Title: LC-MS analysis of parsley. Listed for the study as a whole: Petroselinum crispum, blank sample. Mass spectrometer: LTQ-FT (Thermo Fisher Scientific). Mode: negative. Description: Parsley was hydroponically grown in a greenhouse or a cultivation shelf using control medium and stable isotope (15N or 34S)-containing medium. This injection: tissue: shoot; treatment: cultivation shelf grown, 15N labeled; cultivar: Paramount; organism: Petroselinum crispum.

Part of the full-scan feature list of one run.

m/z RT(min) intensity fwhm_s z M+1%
1017.2742 39.05 5.0e4 12 1 44
353.1816 39.05 4.9e4 14 1 13
439.1822 39.05 2.4e4 31 1 19
483.1722 39.05 2.1e4 23 - -
811.1937 39.08 4.1e4 16 1 33
857.1998 39.08 3.3e4 16 1 40
679.1512 39.08 2.8e4 16 1 27
607.2610 39.08 2.5e4 26 1 39
783.3293 39.08 2.4e4 31 1 30
537.2189 39.14 5.0e4 14 1 23
523.2034 39.18 8.9e4 28 1 20
819.3502 39.21 4.1e4 20 1 38
541.2501 39.21 3.8e4 15 1 24
667.2817 39.21 2.2e4 22 1 32
517.1385 39.25 8.0e4 23 1 27
643.2451 39.25 4.9e4 17 1 21
1047.2849 39.25 2.9e4 15 1 48
655.2450 39.25 2.1e4 17 1 25
681.1670 39.28 8.4e4 17 1 29
727.1726 39.28 3.1e4 19 1 36
379.1974 39.32 4.7e4 16 1 19
649.2346 39.35 3.6e4 44 - -
547.2398 39.39 6.1e4 18 1 18
695.2185 39.42 1.0e5 20 1 34
503.1771 39.42 7.8e4 20 1 22
593.2813 39.42 3.1e4 16 1 25
337.1504 39.49 4.1e4 17 1 15
529.1199 39.49 3.7e4 28 1 28
499.2397 39.51 6.8e4 13 1 26
339.0851 39.51 2.4e4 32 - -
459.1870 39.54 2.0e4 15 - -
779.2764 39.57 4.5e4 23 1 43
619.2606 39.57 2.2e4 17 1 23
593.2087 39.61 3.1e4 37 1 31
417.1403 39.61 2.5e4 19 - -
835.3245 39.64 6.2e4 14 1 37
525.2191 39.64 5.1e4 29 1 25
597.2401 39.64 4.2e4 16 1 29
1189.3853 39.64 4.0e4 10 1 54
879.4078 39.64 3.7e4 17 1 37
1107.3426 39.64 2.9e4 12 1 60
875.3190 39.64 2.5e4 14 1 41
1033.4354 39.64 2.3e4 14 1 59
973.4518 39.64 2.3e4 12 1 44
491.0500 39.64 2.2e4 19 - -
515.1983 39.64 2.2e4 12 - -
961.4499 39.68 5.7e4 17 1 44
767.2614 39.68 3.5e4 12 1 34
753.2823 39.68 3.1e4 14 1 40
503.1406 39.68 2.6e4 28 - -
535.2032 39.68 2.4e4 33 1 27
629.2450 39.71 8.4e4 19 1 27
849.3035 39.71 5.5e4 12 1 33
647.2190 39.71 2.9e4 22 1 35
843.3875 39.71 2.1e4 22 1 35
327.1086 39.74 2.7e4 31 - -
551.1773 39.74 2.2e4 21 1 31
341.0877 39.77 5.5e4 27 1 15
397.1866 39.77 2.8e4 18 - -
385.0776 39.77 2.6e4 25 - -
379.1610 39.81 5.6e4 18 1 17
535.1667 39.81 2.7e4 15 1 32
883.3080 39.83 2.9e4 18 1 38
869.3296 39.83 2.2e4 13 1 61
863.4133 39.87 5.1e4 14 1 41
451.1740 39.87 4.6e4 16 1 23
1041.3675 39.87 3.4e4 14 1 49
995.4558 39.87 2.5e4 14 1 45
751.2666 39.87 2.1e4 18 1 44
499.1457 39.90 8.4e4 23 1 22
447.1508 39.90 6.6e4 16 1 21
909.3250 39.90 3.7e4 14 1 41
811.1936 39.90 2.2e4 17 1 36
401.1451 39.93 2.3e4 18 - -
619.1666 39.97 3.8e4 16 1 26
869.3659 39.97 2.6e4 10 1 37
565.1773 40.01 6.5e4 23 1 28
353.1816 40.01 4.8e4 39 1 18
589.1773 40.01 2.4e4 26 - -
511.1667 40.01 2.4e4 20 - -
573.1827 40.04 3.8e4 18 1 33
503.1771 40.04 2.5e4 14 - -
341.1240 40.04 2.4e4 14 - -
461.1664 40.07 8.2e4 16 1 25
865.3351 40.07 3.5e4 14 1 42
1007.3623 40.07 2.1e4 16 1 62
463.2186 40.10 9.3e4 18 1 21
583.2031 40.10 6.7e4 20 1 29
485.2241 40.10 3.3e4 14 1 28
473.2028 40.10 2.6e4 18 1 31
597.2400 40.10 2.2e4 16 1 32
487.0916 40.10 2.2e4 18 - -
475.2185 40.13 2.3e4 20 1 22
825.3764 40.16 7.6e4 12 1 39
375.1660 40.16 4.7e4 22 1 18
749.3602 40.16 4.4e4 12 1 41
723.3077 40.16 4.3e4 12 1 41
877.3714 40.16 3.2e4 14 1 45
709.1654 40.16 2.5e4 18 1 27
541.1774 40.16 2.4e4 24 - -
